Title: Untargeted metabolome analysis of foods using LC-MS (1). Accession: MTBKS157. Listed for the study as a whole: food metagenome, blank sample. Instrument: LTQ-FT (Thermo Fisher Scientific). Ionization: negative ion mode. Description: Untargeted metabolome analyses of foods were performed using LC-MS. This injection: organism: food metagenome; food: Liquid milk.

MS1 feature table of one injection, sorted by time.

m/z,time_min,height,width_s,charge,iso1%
903.443,48.70,1.6e4,20,1,46
690.529,48.76,3.0e3,27,-,-
613.805,48.76,2.8e3,31,-,-
995.540,48.81,1.9e4,20,2,99
690.539,48.81,4.1e3,50,-,-
613.813,48.81,4.0e3,13,-,-
789.183,48.81,2.8e3,31,-,-
552.433,48.81,2.6e3,17,-,-
424.951,48.81,2.4e3,17,-,-
394.598,48.81,2.2e3,20,-,-
460.363,48.81,1.8e3,17,-,-
1013.528,48.87,2.9e3,17,2,106
690.503,48.92,2.8e3,28,-,-
613.777,48.92,2.7e3,25,-,-
641.357,48.98,5.7e3,17,1,41
1310.647,49.23,7.1e3,18,1,72
1306.963,49.23,2.1e3,15,-,-
946.505,49.29,1.4e4,18,1,47
1097.978,49.41,3.3e3,25,2,102
653.414,49.47,4.3e3,18,1,38
1167.614,49.47,1.9e3,14,2,73
1144.111,49.47,1.9e3,18,2,149
1095.042,49.53,2.5e3,15,2,102
586.353,49.59,5.0e3,22,1,33
473.140,49.82,6.3e3,28,1,23
243.076,49.88,1.8e3,24,-,-
690.527,49.93,2.6e3,17,-,-
1070.069,49.99,4.3e3,17,2,131
1083.576,49.99,2.2e3,10,2,73
428.201,50.05,1.0e4,17,1,14
669.279,50.05,2.3e3,17,1,27
613.821,50.11,3.0e3,34,-,-
690.545,50.11,3.0e3,43,-,-
552.441,50.11,2.0e3,40,-,-
613.812,50.16,4.5e3,34,-,-
552.434,50.16,3.4e3,25,-,-
231.032,50.16,3.3e3,22,-,-
613.805,50.21,7.5e3,20,-,-
690.527,50.21,7.3e3,17,-,-
502.211,50.21,2.6e3,17,-,-
776.397,50.21,2.5e3,15,-,-
803.415,50.21,2.2e3,15,1,51
1269.972,50.21,2.1e3,14,1,115
1239.636,50.21,2.0e3,13,-,-
751.764,50.21,1.8e3,17,-,-
562.948,50.25,7.3e3,20,-,-
962.237,50.25,6.7e3,20,-,-
964.815,50.25,6.6e3,20,-,-
843.090,50.25,6.5e3,20,-,-
517.715,50.25,5.8e3,20,-,-
614.734,50.25,5.6e3,20,-,-
959.673,50.25,5.6e3,20,-,-
561.193,50.25,5.6e3,20,-,-
967.406,50.25,5.0e3,20,-,-
750.198,50.25,5.0e3,20,-,-
563.829,50.25,5.0e3,20,-,-
1120.603,50.25,5.0e3,17,-,-
612.643,50.25,4.8e3,20,-,-
673.217,50.25,4.8e3,20,-,-
1124.101,50.25,4.2e3,20,-,-
747.085,50.25,4.1e3,20,-,-
748.638,50.25,4.1e3,20,-,-
560.320,50.25,4.0e3,23,-,-
1122.350,50.25,3.9e3,20,-,-
675.744,50.25,3.6e3,23,-,-
1127.621,50.25,3.5e3,20,-,-
519.208,50.25,3.4e3,20,2,58
677.014,50.25,3.4e3,23,-,-
502.229,50.25,3.3e3,17,-,-
483.068,50.25,3.2e3,20,-,-
562.069,50.25,3.1e3,20,-,-
615.785,50.25,2.9e3,20,-,-
841.121,50.25,2.9e3,20,-,-
560.756,50.25,2.9e3,20,-,-
520.710,50.25,2.7e3,23,-,-
1125.858,50.25,2.7e3,20,-,-
671.962,50.25,2.7e3,17,-,-
674.478,50.25,2.5e3,20,-,-
966.109,50.25,2.4e3,20,-,-
847.056,50.25,2.4e3,20,-,-
481.132,50.25,2.4e3,20,-,-
520.459,50.25,2.3e3,23,2,63
1270.306,50.25,2.3e3,20,-,-
518.834,50.25,2.2e3,20,-,-
610.566,50.25,2.2e3,20,-,-
517.344,50.25,2.2e3,20,-,-
839.161,50.25,2.2e3,23,-,-
613.687,50.25,2.1e3,17,-,-
520.333,50.25,2.1e3,23,2,41
482.098,50.25,2.0e3,20,-,-
840.140,50.25,1.9e3,17,-,-
517.964,50.25,1.9e3,20,2,84
518.959,50.25,1.8e3,20,-,-
481.776,50.25,1.8e3,17,-,-
613.835,50.30,7.6e3,11,-,-
552.454,50.30,4.9e3,13,-,-
424.968,50.30,3.9e3,11,-,-
1104.874,50.30,2.8e3,11,-,-
846.061,50.30,2.6e3,23,-,-
480.490,50.30,2.4e3,23,-,-
750.980,50.30,2.0e3,20,-,-
613.841,50.39,3.4e3,26,-,-
459.158,50.49,2.4e3,15,-,-
387.111,50.54,2.5e3,192,-,-
204.065,50.54,2.4e3,23,-,-
204.066,50.59,2.6e3,26,-,-
683.403,50.65,8.8e3,20,1,35
1109.563,50.65,5.6e3,17,1,62
1107.527,50.71,3.6e3,17,1,58
389.215,50.77,6.5e3,17,1,14
690.523,50.88,2.1e3,17,-,-
690.510,50.94,2.3e3,14,-,-
1308.619,50.94,2.1e3,14,3,236
309.041,51.17,6.6e3,24,1,16
669.279,51.23,2.5e3,17,1,23
613.816,51.35,2.3e3,20,-,-
368.181,51.46,8.8e3,17,-,-
418.173,51.46,2.7e3,13,-,-
371.144,51.51,2.8e3,13,-,-
613.806,51.51,2.4e3,59,-,-
613.794,51.62,2.5e3,14,-,-
690.516,51.62,2.3e3,14,-,-
1050.509,51.68,2.8e3,18,1,70
472.227,51.68,2.2e3,18,-,-
1184.132,51.74,5.5e3,18,2,126
1161.132,51.74,2.1e3,18,2,157
1148.616,51.81,5.1e3,19,2,128
1125.614,51.81,3.5e3,22,2,154
690.505,51.81,1.8e3,29,-,-
1304.698,51.87,1.9e3,11,2,157
669.279,51.93,1.8e3,18,1,30
613.813,51.99,1.9e3,14,-,-
690.513,52.04,2.5e3,47,-,-
789.151,52.10,1.8e3,52,-,-
369.101,52.32,2.7e3,226,-,-
201.022,52.38,2.7e3,24,-,-
1447.240,52.44,3.5e3,17,2,148
296.161,52.44,2.2e3,17,-,-
201.021,52.50,2.2e3,10,-,-
613.786,52.55,2.0e3,66,-,-
690.520,52.72,2.2e3,31,-,-
690.549,53.06,2.3e3,16,-,-
613.823,53.06,2.0e3,30,-,-
613.793,53.17,2.5e3,86,-,-
371.144,53.34,1.7e4,17,-,-
613.816,53.39,3.2e3,23,-,-
690.541,53.39,3.1e3,26,-,-
789.186,53.39,2.5e3,20,-,-
552.435,53.39,2.0e3,17,-,-
394.599,53.39,1.9e3,20,-,-
424.956,53.39,1.8e3,23,-,-
690.528,53.45,3.3e3,48,-,-
613.804,53.45,3.3e3,35,-,-
233.120,53.45,2.5e3,29,-,-
789.168,53.45,2.5e3,55,-,-
669.279,53.45,2.0e3,16,-,-
424.947,53.45,1.9e3,45,-,-
1419.671,53.45,1.8e3,26,-,-
613.827,53.50,1.9e3,13,-,-
690.509,53.55,2.9e3,43,-,-
552.426,53.60,2.1e3,48,-,-
1418.739,53.65,1.9e4,16,2,153
1395.738,53.65,5.0e3,13,2,150
233.120,53.65,2.5e3,13,1,14
778.340,53.65,2.2e3,16,-,-
321.041,53.82,1.5e4,24,1,14
613.783,53.82,1.8e3,14,-,-
369.101,54.16,2.7e3,64,-,-
613.814,54.16,2.2e3,10,-,-
690.539,54.22,2.1e3,10,-,-
690.494,54.39,2.0e3,20,-,-
613.773,54.39,1.9e3,17,-,-
485.174,54.44,3.2e3,17,1,24
351.088,54.56,8.3e3,20,1,17
337.036,54.62,2.4e3,27,-,-
1453.248,54.67,1.3e4,17,2,157
321.041,54.73,2.9e3,27,1,15
690.484,54.73,2.0e3,20,-,-
400.230,54.73,1.8e3,23,-,-
690.501,54.78,2.3e3,23,-,-
613.789,54.89,2.3e3,20,-,-
690.513,55.06,2.2e3,20,-,-
613.799,55.06,2.0e3,64,-,-
690.501,55.23,2.0e3,24,-,-
613.781,55.23,2.0e3,20,-,-
387.111,55.29,2.5e3,1194,-,-
690.523,55.29,2.0e3,17,-,-
369.101,55.40,2.5e3,51,-,-
613.810,55.63,2.1e3,40,-,-
454.216,55.85,5.7e3,20,1,19
690.503,56.07,2.4e3,23,-,-
613.784,56.07,2.3e3,37,-,-
369.101,56.13,2.4e3,17,-,-
690.529,56.24,2.5e3,17,-,-
369.101,56.35,2.6e3,16,-,-
690.516,56.35,2.3e3,53,-,-
613.793,56.35,2.2e3,50,-,-
297.111,56.46,4.5e3,26,1,18
690.521,56.73,2.0e3,23,-,-
613.806,56.73,1.9e3,20,-,-
613.796,56.90,1.9e3,33,-,-
690.532,56.96,2.1e3,36,-,-
690.557,57.07,2.0e3,20,-,-
613.830,57.07,2.0e3,20,-,-
369.101,57.18,2.7e3,266,-,-
690.535,57.23,2.5e3,73,-,-
613.821,57.35,1.8e3,10,-,-
613.810,57.51,2.5e3,26,-,-
552.431,57.51,1.8e3,20,-,-
613.830,57.73,2.2e3,40,-,-
247.136,57.78,2.7e3,33,1,14
371.999,57.89,2.3e3,33,1,9
789.190,58.06,1.8e3,40,-,-
690.545,58.12,2.7e3,43,-,-
613.822,58.12,2.6e3,20,-,-
690.529,58.28,2.5e3,20,-,-
613.805,58.28,2.4e3,17,-,-
456.232,58.34,5.0e3,20,1,26
293.047,58.34,2.3e3,26,1,17
230.985,58.34,2.1e3,23,-,-
613.814,58.45,2.7e3,16,-,-
487.190,58.50,1.1e4,16,1,19
690.511,58.72,2.3e3,13,-,-
305.177,58.78,1.8e3,33,-,-
613.777,58.83,2.2e3,20,-,-
690.496,58.83,2.2e3,23,-,-
789.158,58.89,1.8e3,43,-,-
613.803,58.94,2.4e3,26,-,-
613.814,58.99,2.2e3,19,-,-
690.538,58.99,2.1e3,16,-,-
613.784,59.16,2.5e3,36,-,-
690.497,59.21,1.9e3,20,-,-
690.484,59.27,2.4e3,26,-,-
613.769,59.27,2.3e3,13,-,-
613.812,59.59,2.2e3,26,-,-
690.535,59.59,2.1e3,23,-,-
396.212,59.70,4.0e3,19,1,25
231.032,59.76,3.7e3,33,1,13
690.511,59.76,2.6e3,114,-,-
613.782,59.81,1.9e3,16,-,-
613.809,59.92,2.0e3,13,-,-
690.499,60.09,2.0e3,36,-,-
261.151,60.36,2.0e3,72,-,-
270.972,60.36,1.8e3,33,-,-
613.804,60.52,2.2e3,16,-,-
690.521,60.63,2.8e3,36,-,-
613.795,60.63,2.7e3,42,-,-
789.158,60.63,2.1e3,39,-,-
552.417,60.63,2.1e3,42,-,-
1458.628,60.74,3.8e3,16,1,71
613.782,60.84,2.2e3,19,-,-
690.499,60.90,2.1e3,26,-,-
690.532,60.95,2.4e3,33,-,-
613.810,61.00,2.3e3,29,-,-
690.541,61.44,2.7e3,52,-,-
369.101,61.77,2.3e3,26,-,-
613.827,61.93,2.3e3,92,-,-
261.151,61.99,4.3e3,43,-,-
690.554,61.99,2.3e3,62,-,-
613.831,61.99,2.0e3,16,-,-
369.101,62.04,2.4e3,62,-,-
388.267,62.21,3.0e3,16,1,18
690.570,62.21,2.4e3,23,-,-
613.843,62.21,2.3e3,20,-,-
789.218,62.21,1.8e3,16,-,-
261.151,62.26,6.0e3,26,1,16
386.014,62.26,2.2e3,36,-,-
690.542,62.48,2.4e3,10,-,-
613.817,62.48,2.4e3,19,-,-
690.511,62.53,2.3e3,39,-,-
613.789,62.53,2.3e3,46,-,-
242.175,62.58,4.3e3,13,1,15
319.192,62.64,2.3e3,36,-,-
369.101,63.02,2.2e3,33,-,-
613.802,63.19,2.4e3,26,-,-
690.539,63.30,2.7e3,13,-,-
613.815,63.30,2.7e3,10,-,-
789.186,63.30,1.8e3,16,-,-
690.508,63.62,2.6e3,32,-,-
613.787,63.62,2.5e3,29,-,-
690.531,63.89,2.5e3,26,-,-
399.175,64.06,9.9e3,20,1,14
690.541,64.06,2.6e3,16,-,-
613.818,64.06,2.5e3,20,-,-
789.180,64.06,1.8e3,46,-,-
1236.533,64.28,7.0e3,16,1,57
929.454,64.28,1.8e3,13,-,-
451.266,64.44,1.9e3,19,-,-
405.261,64.49,2.7e3,19,-,-
613.774,64.49,1.8e3,26,-,-
690.511,64.55,2.2e3,46,-,-
275.167,64.65,2.4e3,124,-,-
369.101,64.71,2.5e3,127,-,-
1220.539,64.82,2.9e3,20,1,56
613.825,64.87,1.9e3,20,-,-
690.552,64.87,1.9e3,26,-,-
613.806,64.93,2.4e3,36,-,-
789.163,64.93,1.9e3,72,-,-
1204.543,65.20,1.8e3,16,1,72
690.515,65.47,2.6e3,33,-,-
613.794,65.47,2.5e3,43,-,-
369.101,65.64,2.1e3,13,-,-
789.141,65.74,2.0e3,26,-,-
280.981,65.90,8.7e3,16,1,8
396.212,65.90,3.3e3,19,1,14
539.256,66.06,5.2e3,19,1,20
344.976,66.06,2.2e3,32,-,-
280.981,66.12,1.2e4,26,1,6
369.101,66.12,2.3e3,76,-,-
275.167,66.38,7.4e3,48,1,14
690.493,66.44,2.6e3,64,-,-
613.775,66.44,2.6e3,51,-,-
400.030,66.44,2.0e3,51,-,-
789.132,66.44,1.9e3,44,-,-
690.505,66.54,2.6e3,83,-,-
613.785,66.54,2.5e3,77,-,-
333.208,66.65,2.1e3,41,-,-
285.124,66.70,4.6e3,29,1,15
539.256,66.80,3.8e3,22,1,26
484.263,67.12,3.1e3,26,1,21
369.101,67.23,2.5e3,89,-,-
613.786,67.28,2.7e3,22,-,-
613.773,67.71,2.3e3,28,-,-
690.488,67.76,1.9e3,32,-,-
690.476,68.18,2.4e3,19,-,-
613.760,68.18,2.4e3,22,-,-
498.284,68.18,2.0e3,28,1,32
789.109,68.18,1.9e3,19,-,-
373.129,68.23,9.3e3,25,1,18
515.221,68.34,1.1e4,22,1,20
581.233,68.45,7.9e3,22,1,37
552.410,68.45,1.8e3,28,-,-
690.509,68.50,2.8e3,60,-,-
613.786,68.50,2.7e3,44,-,-
789.146,68.50,2.1e3,38,-,-
484.263,68.66,2.0e4,22,1,23
587.336,68.66,4.6e3,22,1,37
443.253,68.66,2.5e3,22,1,28
815.554,68.66,2.4e3,16,1,44
424.243,68.66,2.3e3,25,1,17
492.121,68.71,6.1e3,508,1,17
690.518,68.71,2.7e3,19,-,-
552.418,68.71,1.9e3,35,-,-
613.794,68.76,2.6e3,19,-,-
789.158,68.76,1.9e3,28,-,-
690.494,68.92,2.5e3,58,-,-
1005.870,69.02,1.8e3,16,2,89
613.775,69.13,2.3e3,32,-,-
690.483,69.19,2.4e3,26,-,-
613.768,69.19,2.4e3,29,-,-
847.304,69.19,2.3e3,19,2,76
690.509,69.35,2.4e3,23,-,-
613.795,69.62,2.5e3,52,-,-
613.820,69.78,2.3e3,16,-,-
613.808,69.83,2.5e3,16,-,-
369.101,69.83,2.3e3,48,-,-
789.168,69.89,1.8e3,22,-,-
613.781,69.94,2.1e3,13,-,-
536.093,69.99,2.1e3,471,-,-
690.486,69.99,1.9e3,19,-,-
515.221,70.04,3.8e3,29,-,-
690.527,70.10,2.5e3,25,-,-
613.803,70.10,2.3e3,13,-,-
690.509,70.26,2.6e3,25,-,-
613.789,70.26,2.5e3,22,-,-
789.151,70.31,1.9e3,32,-,-
552.412,70.41,1.9e3,25,-,-
789.140,70.52,1.9e3,54,-,-
289.182,70.57,9.2e3,44,1,15
506.247,70.57,2.8e3,22,1,24
347.223,70.63,2.9e3,41,1,21
613.767,70.63,2.4e3,29,-,-
414.045,70.63,2.0e3,57,-,-
377.082,70.63,1.9e3,492,-,-
494.118,70.84,2.4e3,303,-,-
789.164,70.84,1.9e3,29,-,-
613.785,70.89,2.5e3,19,-,-
613.749,71.10,2.8e3,22,-,-
690.464,71.10,2.7e3,29,-,-
690.479,71.16,2.8e3,44,-,-
613.761,71.16,2.7e3,16,-,-
789.113,71.16,2.0e3,16,-,-
552.390,71.16,1.9e3,22,-,-
490.124,71.21,6.3e3,499,-,-
552.131,71.21,1.9e3,292,1,19
690.493,71.26,2.5e3,19,-,-
613.773,71.26,2.4e3,60,-,-
448.302,71.31,4.4e3,22,1,30
690.520,71.31,2.0e3,25,-,-
550.134,71.37,2.5e3,305,-,-
613.785,71.42,2.6e3,45,-,-
586.338,71.42,2.2e3,19,1,32
369.101,71.42,1.9e3,35,-,-
789.139,71.42,1.9e3,16,-,-
357.244,71.53,1.9e3,89,-,-
690.510,71.63,2.3e3,41,-,-
789.152,71.69,1.8e3,45,-,-
613.807,71.84,1.8e3,32,-,-
353.212,71.90,2.2e3,307,-,-
800.371,71.95,2.9e3,22,1,39
